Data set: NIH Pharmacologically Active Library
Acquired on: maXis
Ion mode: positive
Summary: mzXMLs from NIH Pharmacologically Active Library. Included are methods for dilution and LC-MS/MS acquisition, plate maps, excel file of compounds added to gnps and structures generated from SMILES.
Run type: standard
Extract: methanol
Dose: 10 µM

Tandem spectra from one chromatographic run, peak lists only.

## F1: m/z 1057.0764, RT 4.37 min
944.0143  100
904.7524  39
237.1099  37
652.8499  37
256.0501  35
736.7129  35
466.9201  34
530.5542  34
839.3732  34
136.0703  33

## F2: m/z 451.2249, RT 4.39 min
323.2278  100
435.3325  67
287.0598  66
295.1930  65
107.9728  58
295.9355  56
183.9799  54
184.1176  54
239.1033  54
184.1365  53

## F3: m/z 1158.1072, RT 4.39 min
237.1086  100
238.1075  25
880.9455  13
945.0408  13
239.0971  12
613.6463  11
625.6862  11
797.8950  11
175.1811  10
288.1599  9

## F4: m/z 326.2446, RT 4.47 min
184.1039  100
308.2307  82
149.9831  80
199.0269  65
224.9161  60
99.0444  49
222.1219  49
309.2296  49
166.0689  47
284.2335  45

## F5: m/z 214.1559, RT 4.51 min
171.1016  100
214.1572  78
156.0818  58
172.1098  44
156.0993  37
97.9540  36
169.0940  35
125.9935  33
158.0976  31
144.0896  31

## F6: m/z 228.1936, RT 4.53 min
158.0969  100
187.0928  99
173.1190  53
167.0734  50
130.0607  47
89.9058  46
95.0756  46
188.0981  46
146.8961  45
100.9592  44

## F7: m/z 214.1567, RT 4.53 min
171.1018  100
172.1080  45
113.9838  35
158.0900  35
168.0757  33
184.1105  32
129.0796  29
90.0172  28
147.0746  26
173.1112  26

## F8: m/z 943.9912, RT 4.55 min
943.9953  100
657.7511  35
250.1795  32
107.9665  31
562.9475  30
749.6319  30
370.0033  29
486.9225  28
606.2422  28
230.0465  27

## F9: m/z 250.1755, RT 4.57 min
149.0922  100
234.1157  74
214.1468  54
145.0636  53
134.9383  52
121.0285  51
198.9247  49
106.0599  48
141.0049  46
205.1641  44

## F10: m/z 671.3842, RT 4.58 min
570.3038  100
447.6651  57
368.2595  52
374.1420  47
567.1631  45
571.3326  44
173.0771  42
458.8094  42
244.0995  40
496.7483  40

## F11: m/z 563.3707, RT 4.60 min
563.3705  100
190.0194  20
466.2107  19
527.1030  16
54.9363  15
352.9004  15
292.9129  15
224.9192  14
314.2059  13
338.8898  13

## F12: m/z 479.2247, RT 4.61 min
266.1524  100
210.1268  24
267.1559  16
250.1761  13
238.1232  9
211.1268  7
193.0990  3
115.0531  3
268.1607  3
277.8837  2

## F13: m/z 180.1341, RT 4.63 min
120.0439  100
137.0466  54
107.0277  21
129.0436  21
95.0680  19
132.9619  18
119.0129  17
142.9998  15

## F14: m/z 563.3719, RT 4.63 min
563.3750  100
146.0964  3
357.9551  3
140.9507  3
338.1063  3
51.0636  3
336.9910  3
227.1277  3
508.9334  3
353.2147  3

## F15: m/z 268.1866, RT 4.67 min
198.1098  100
170.0972  66
212.1361  57
157.0956  54
182.0895  52
184.0932  50
197.1045  50
199.1113  49
132.0797  48
131.0737  47

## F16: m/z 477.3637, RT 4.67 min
250.1776  100
251.1778  15
133.0652  13
310.1897  12
252.1287  11
446.9456  11
169.0759  10
230.9018  10
152.0623  9
195.1153  9

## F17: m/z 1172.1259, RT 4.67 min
251.1255  100
249.1456  35
251.0143  29
943.9999  27
102.8903  26
301.1115  26
250.1798  25
925.4709  24
167.0040  23
253.1759  23

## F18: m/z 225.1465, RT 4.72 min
225.1490  100
195.0997  98
210.1232  66
149.0936  45
171.1036  37
150.0980  31
109.1052  30
170.1078  27
167.0635  27
168.0735  27

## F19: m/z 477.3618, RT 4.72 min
250.1763  100
251.1771  48
177.0091  13
192.0141  13
222.2708  11
218.9567  11
247.1290  11
345.0149  11
235.2689  10
410.7964  10

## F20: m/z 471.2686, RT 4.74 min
250.1756  100
247.1293  98
249.1043  20
251.1791  19
314.2555  16
162.9699  15
107.9687  14
154.9328  14
250.1306  14
332.8640  14

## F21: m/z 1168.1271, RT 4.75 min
247.1295  100
943.9954  41
248.1316  25
944.9433  23
276.0290  21
937.4081  20
165.0857  18
307.1371  17
136.1063  15
678.7026  15

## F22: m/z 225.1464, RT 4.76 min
210.1216  100
225.1473  69
195.1022  45
177.0920  33
178.0963  25
150.1015  22
148.9539  21
109.0602  20
171.1055  19
46.0323  18

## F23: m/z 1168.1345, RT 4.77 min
247.1279  100
251.1259  74
665.9805  42
287.0865  41
636.0848  41
247.0535  41
857.2518  39
693.6345  34
826.8035  34
635.3270  33

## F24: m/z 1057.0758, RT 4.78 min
136.0726  100
944.0087  59
885.7737  56
158.9674  51
943.9688  51
1048.0287  46
765.8179  44
182.1139  43
264.1427  42
432.0997  39

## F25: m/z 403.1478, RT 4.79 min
171.1488  100
143.1166  92
131.0844  66
224.0100  41
297.9664  39
342.2439  39
120.9994  37
167.0094  36
216.9760  36
125.0192  35

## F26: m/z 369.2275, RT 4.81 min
167.0832  100
56.9792  41
173.0539  41
206.8472  40
92.1257  39
140.0708  38
165.0721  35
156.9412  34
220.1038  34
325.8852  32

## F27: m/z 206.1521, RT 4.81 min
106.0649  100
160.0912  73
107.0712  72
112.9070  53
118.0768  43
131.0024  43
120.0706  39
139.8824  38
135.1213  35
174.9811  34

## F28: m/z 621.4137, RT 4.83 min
621.4176  100
321.1849  19
606.6600  12
329.3038  10
429.2781  10
504.7840  10
322.1874  10
183.0975  9
259.9314  9
330.8805  9

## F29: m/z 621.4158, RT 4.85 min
621.4160  100
347.7855  4
391.0420  4
314.2096  4
147.0965  4
106.0969  4
151.9667  4
410.5015  4
325.7233  3
545.3500  3

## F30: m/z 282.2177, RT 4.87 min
282.2191  100
197.1178  44
210.1223  38
196.1128  31
177.8494  26
182.9851  26
51.9679  25
184.1095  25
200.1379  24
224.1469  24

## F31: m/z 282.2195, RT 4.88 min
282.2157  100
197.1176  40
165.0729  32
181.0906  29
196.0646  27
210.0916  27
198.1268  27
184.1174  24
103.0964  23
131.0843  23

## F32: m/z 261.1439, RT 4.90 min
101.9497  100
97.9954  67
207.0360  63
219.0684  56
199.0581  51
133.0561  50
157.0982  47
153.0384  46
185.1075  46
186.1135  44

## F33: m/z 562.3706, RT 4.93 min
306.2107  100
123.1152  90
562.3698  90
204.1166  83
382.3607  83
219.1715  81
357.3642  78
108.9513  76
189.0549  76
220.1745  75

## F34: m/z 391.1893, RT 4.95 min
201.0454  100
166.0751  69
165.0663  45
202.0468  29
167.0809  20
194.1504  16
149.0220  16
203.0381  16
219.8941  15
226.1300  15

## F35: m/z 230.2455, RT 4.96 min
171.0986  100
157.0833  19
152.1115  18
163.9165  17
171.9846  17
97.0598  16
228.1729  15
134.9616  14
173.1167  14
176.9163  14

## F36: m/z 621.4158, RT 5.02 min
621.4066  100
619.4002  89
111.0415  28
411.1350  28
391.3649  25
381.1435  24
525.2269  23
213.1086  23
294.8616  23
370.2221  23

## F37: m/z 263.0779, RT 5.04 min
235.0827  100
263.0786  77
190.0688  41
236.0904  40
206.0819  29
180.0769  28
219.0925  27
198.8923  24
111.1415  23
117.9296  22

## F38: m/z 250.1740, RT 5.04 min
248.2388  100
123.0285  43
190.1621  40
236.8617  39
216.8848  36
178.0776  32
216.9142  32
234.9480  32
130.9999  31
204.9362  31

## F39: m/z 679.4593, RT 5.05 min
679.4550  100
308.1388  19
444.0677  18
388.8760  17
540.7716  17
302.8994  15
378.9121  15
263.1017  15
219.1449  15
610.7110  15

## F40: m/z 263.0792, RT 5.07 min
263.0806  100
132.0466  72
234.0753  60
219.0876  49
180.0832  46
206.0780  42
235.0831  38
195.9028  25
236.1058  22
164.0463  22

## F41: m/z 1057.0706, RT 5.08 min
943.9940  100
485.0270  41
798.2150  32
406.8918  31
419.4088  31
315.1061  30
664.3374  25
277.0945  24
188.0626  24
283.1842  24

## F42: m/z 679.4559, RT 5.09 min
679.4564  100
158.9697  4
444.9868  4
318.9230  4
101.9516  4
288.9206  4
411.9059  4
562.0226  4
506.5920  3
565.4678  3

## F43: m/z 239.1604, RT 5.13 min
171.1047  100
184.1113  54
170.0928  38
105.0702  34
143.0832  30
134.0428  27
154.0619  27
126.9696  26
206.0919  26
111.0744  25

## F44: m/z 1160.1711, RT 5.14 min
239.1600  100
943.9980  58
240.2095  22
830.1208  21
226.9478  20
241.1637  20
537.1907  20
61.9120  20
833.7434  20
238.1064  19

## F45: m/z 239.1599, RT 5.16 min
156.0804  100
182.9607  97
171.1011  88
128.0370  85
170.9626  85
184.9394  80
141.8974  70
227.0945  68
192.9969  67
221.0701  67

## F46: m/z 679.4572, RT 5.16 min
679.4551  100
356.0385  39
360.0517  29
357.0442  28
359.0549  27
361.0608  25
355.0573  24
113.1058  23
340.0390  22
216.9053  22

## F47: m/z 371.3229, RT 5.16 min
268.2607  100
269.2606  15
145.0261  11
177.0548  11
106.9390  11
334.2340  11
201.8873  10
212.2027  9
149.0579  9
137.0576  8

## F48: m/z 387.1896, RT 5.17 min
175.0126  100
207.0816  54
221.1263  39
197.0411  36
256.9107  36
171.1110  34
216.0388  33
275.0677  33
245.8941  31
107.9645  31

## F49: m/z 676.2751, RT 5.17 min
358.0602  100
359.0496  74
357.0234  48
341.0457  43
361.0684  40
337.0217  39
339.0339  37
338.0270  35
357.0598  35
372.0622  34

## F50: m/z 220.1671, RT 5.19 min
107.0735  100
106.0643  92
93.0545  56
201.0821  55
155.8780  53
109.0613  45
121.0977  37
201.8732  37
101.9476  33
151.1114  33

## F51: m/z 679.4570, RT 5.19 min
679.4576  100
437.2038  56
199.9435  35
536.4478  35
450.9222  35
247.1347  33
487.8673  32
337.0528  31
341.0660  29
430.1648  29

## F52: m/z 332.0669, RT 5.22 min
121.0372  100
330.3484  57
170.9627  53
136.0877  52
180.9391  51
274.0746  44
95.0563  43
53.9494  40
168.9957  40
246.0815  40

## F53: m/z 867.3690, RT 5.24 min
453.1664  100
454.1685  27
455.1698  17
456.1529  5
659.9435  4
647.4604  4
385.9380  4
595.1454  4
351.1454  3
428.2601  3

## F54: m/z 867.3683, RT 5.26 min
453.1665  100
454.1713  29
455.1680  19
456.1700  9
438.2137  6
437.1977  5
480.9246  5
438.1888  4
452.0224  4
774.1907  4

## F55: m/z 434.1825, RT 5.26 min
119.0821  100
303.1162  55
233.0757  38
124.9925  38
273.1168  37
365.4276  36
154.9997  34
324.1089  34
135.0773  32
296.0899  32

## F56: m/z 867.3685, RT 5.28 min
453.1641  100
437.1821  27
133.9760  26
661.3246  19
695.0715  19
538.7325  18
713.0543  18
421.2127  18
754.3701  18
288.9139  17

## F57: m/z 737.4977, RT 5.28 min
737.5026  100
438.1776  26
437.1936  21
288.8767  20
547.5180  19
669.9363  19
345.2141  19
605.7484  18
569.9732  17
355.1663  17

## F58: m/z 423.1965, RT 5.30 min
423.1963  100
213.1461  16
130.9658  15
171.0148  15
186.0944  15
166.9963  14
80.9675  14
268.9550  13
143.0069  12
386.0707  12

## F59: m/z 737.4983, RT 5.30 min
737.4984  100
501.0789  8
540.7254  7
529.8667  7
470.7601  6
545.7263  6
142.1300  6
532.8168  6
315.1875  5
513.1854  5

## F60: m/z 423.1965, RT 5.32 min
423.1956  100
420.2697  37
331.2172  33
215.9479  31
234.8688  29
272.8503  29
134.9454  28
231.9556  28
290.2145  28
257.1279  26

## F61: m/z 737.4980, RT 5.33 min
737.5041  100
422.4514  6
574.9594  5
358.8293  5
413.8230  5
500.8741  5
408.8698  5
440.1883  5
502.0508  5
547.3737  5

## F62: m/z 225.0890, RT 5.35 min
105.0288  100
165.0680  64
200.1124  47
197.0961  41
152.0672  40
183.9231  40
129.0706  36
109.0343  33
109.0966  33
171.1162  33

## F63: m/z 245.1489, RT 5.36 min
133.0651  100
130.8997  56
127.0569  55
109.0966  52
160.9913  51
105.0660  47
182.1243  44
136.1180  42
115.0552  41
243.1888  41

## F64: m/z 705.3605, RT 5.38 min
437.1910  100
438.1973  40
291.1505  14
673.5626  12
186.0835  12
295.1655  11
659.5289  10
143.0926  9
123.1212  9
517.5048  9

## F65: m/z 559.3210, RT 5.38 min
291.1559  100
292.1630  13
210.0972  10
235.1860  8
295.2339  8
483.7742  8
502.8179  8
165.2006  7
290.1940  7
346.3317  7

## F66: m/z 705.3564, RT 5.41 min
437.1905  100
438.2010  46
286.0317  33
204.9703  28
382.1229  27
169.0473  26
310.2315  26
294.9466  26
358.8931  25
364.7919  25

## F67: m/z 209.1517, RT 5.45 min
194.1294  100
193.1213  85
179.1016  54
125.1036  51
194.9067  49
195.0846  48
145.0995  45
174.9887  42
167.0580  41
151.0233  40

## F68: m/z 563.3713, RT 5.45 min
563.3765  100
205.0644  29
150.9695  29
280.9212  28
412.9283  28
420.3101  27
344.1238  26
437.8317  26
215.0361  25
438.0441  25

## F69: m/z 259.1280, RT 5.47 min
203.0656  100
107.0832  92
133.0652  63
112.9852  54
143.9630  54
158.0926  54
203.0855  54
115.0531  53
98.9731  52
193.1601  52

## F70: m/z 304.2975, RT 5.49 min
212.2386  100
302.2869  88
214.9255  78
171.0930  69
151.1067  66
91.0495  63
91.0741  61
131.0479  57
108.0805  55
213.2422  51

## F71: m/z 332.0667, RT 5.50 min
95.0610  100
133.0699  96
121.0359  93
143.0951  77
210.0137  63
95.0893  58
234.1008  58
152.9498  56
196.0703  53
187.0189  48

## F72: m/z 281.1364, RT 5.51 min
133.0640  100
105.0680  34
194.9457  34
134.0681  32
164.9424  29
184.1094  29
123.0749  28
177.9793  28
223.2180  27
200.9213  25

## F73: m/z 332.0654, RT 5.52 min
164.0820  100
140.1460  56
153.0063  46
180.1020  46
121.0393  45
276.8991  44
273.9955  43
228.1126  42
230.1221  42
169.0940  41

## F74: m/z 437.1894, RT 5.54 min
335.1489  100
217.0781  79
220.0708  76
291.0828  72
267.1786  70
261.0779  69
288.0177  69
287.0208  67
353.1544  66
203.0626  61

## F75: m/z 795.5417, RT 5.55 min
795.5372  100
358.1241  18
345.1619  17
430.2058  17
382.0954  16
534.1219  16
502.1304  15
687.2947  15
384.1369  15
557.8021  15

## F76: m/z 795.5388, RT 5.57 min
795.5455  100
129.9881  82
201.0963  79
377.1474  79
278.1658  77
354.0962  74
719.1100  74
391.9751  72
467.3201  72
471.1013  72

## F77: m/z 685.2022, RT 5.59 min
356.0974  100
354.1014  92
355.0967  48
298.0390  44
341.0589  35
107.9682  26
357.1384  24
355.2339  24
435.1789  23
448.3186  23

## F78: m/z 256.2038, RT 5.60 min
171.1026  100
184.1119  64
101.0253  44
170.0991  42
198.1240  37
165.0703  34
151.0235  32
174.0919  32
175.0099  32
147.0603  30

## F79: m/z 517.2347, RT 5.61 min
517.2278  100
498.2412  38
208.0970  37
431.8966  35
446.8363  35
381.1550  34
265.2143  34
207.0703  33
273.0615  33
268.0842  32

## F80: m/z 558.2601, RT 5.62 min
517.2333  100
518.2341  50
535.2451  19
519.2301  6
536.2458  5
481.1802  5
497.2237  5
297.0803  4
537.2623  4
225.1224  4

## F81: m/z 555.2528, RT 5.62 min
517.2344  100
535.2451  34
518.2329  18
497.2301  14
536.2499  10
477.2236  9
497.2785  7
485.2071  7
139.0047  6
291.0663  6

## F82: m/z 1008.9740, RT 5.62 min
517.2349  100
518.2390  27
535.2446  23
536.2498  9
519.2408  6
1008.9781  3
517.3141  3
511.1983  2
537.2584  2
355.1864  2

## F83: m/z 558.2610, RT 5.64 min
517.2361  100
518.2427  54
535.2478  42
536.2427  29
497.2290  27
312.1701  19
217.8181  18
376.1627  18
416.8695  18
397.1467  17

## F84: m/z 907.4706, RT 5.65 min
413.2278  100
132.9941  21
411.0219  20
513.2939  19
311.1441  18
313.1063  18
413.8758  18
371.1839  17
569.6837  17
415.2334  17

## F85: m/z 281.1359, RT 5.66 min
133.0626  100
105.0684  82
184.1203  43
154.0668  40
181.0864  38
221.1709  35
164.0821  34
158.1077  33
195.1265  31
196.0256  31

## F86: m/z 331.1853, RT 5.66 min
95.0589  100
164.0770  69
149.0584  57
222.9178  51
221.0466  45
143.0451  44
270.0464  43
238.8726  41
176.0278  40
220.0475  40

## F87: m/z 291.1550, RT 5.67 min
249.1826  100
203.1072  79
175.0744  62
149.1070  58
128.0596  55
181.9392  51
161.0975  49
250.1849  48
107.1162  46
154.1212  46

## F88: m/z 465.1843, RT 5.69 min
354.8361  100
236.1057  98
267.0780  90
266.1290  87
236.1546  83
213.0357  81
351.3466  79
238.8816  77
392.8345  77
324.8543  75

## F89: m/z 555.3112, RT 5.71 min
289.1532  100
234.0956  34
355.3648  30
553.2751  26
243.1457  26
221.0375  24
291.8342  22
319.9936  22
312.2998  20
313.1798  20

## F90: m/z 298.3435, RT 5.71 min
298.3436  100
158.9571  43
146.0601  36
164.9576  36
158.1851  35
159.0524  33
184.1174  33
254.1870  33
212.9746  32
174.0211  31

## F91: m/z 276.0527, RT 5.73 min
123.0434  100
154.0140  59
156.0098  52
184.0714  42
110.0342  40
151.9592  38
98.9961  35
194.0546  35
120.0748  34
167.0683  34

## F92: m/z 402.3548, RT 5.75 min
283.2632  100
284.2660  13
339.2234  12
220.9992  11
283.2012  11
323.2278  11
150.0856  10
208.0737  10
282.8529  10
210.8827  10

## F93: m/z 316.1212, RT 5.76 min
168.0784  100
192.1849  77
95.0854  56
112.9154  53
120.0793  49
159.0953  46
188.7758  43
279.8548  42
260.0594  41
262.0568  40

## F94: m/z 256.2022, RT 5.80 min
256.2031  100
171.1028  47
184.1082  39
170.0906  27
172.1098  26
103.9408  13
164.1483  11
185.1185  11
83.9715  10
195.9168  10

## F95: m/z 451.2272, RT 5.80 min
451.2237  100
260.8916  18
202.1137  13
149.0826  13
341.2682  12
247.2224  11
245.9034  11
258.0190  11
127.1086  10
248.7520  10

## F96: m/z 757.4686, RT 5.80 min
757.4664  100
645.9161  40
492.9363  33
200.1011  30
107.9686  30
514.7691  28
386.0863  27
324.7216  27
506.4709  26
142.0611  25

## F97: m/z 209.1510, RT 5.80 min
194.1278  100
209.1502  56
105.0668  43
166.0998  42
104.0585  39
95.0863  39
123.0395  38
181.0595  38
135.0771  36
151.1212  36

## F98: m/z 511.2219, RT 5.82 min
253.1208  100
235.1147  43
119.0837  34
335.1709  31
254.1213  29
225.1221  26
190.2306  23
279.1321  22
105.0741  21
405.1550  21

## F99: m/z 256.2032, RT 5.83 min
256.2041  100
171.1043  92
184.1075  70
133.0651  40
157.0880  39
227.1545  39
218.9473  36
132.0476  35
143.0782  34
157.1729  33

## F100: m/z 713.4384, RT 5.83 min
713.4448  100
407.1777  24
624.9241  21
257.1851  20
281.3049  18
408.1674  18
301.1612  16
351.1748  16
442.7640  16
460.7854  16
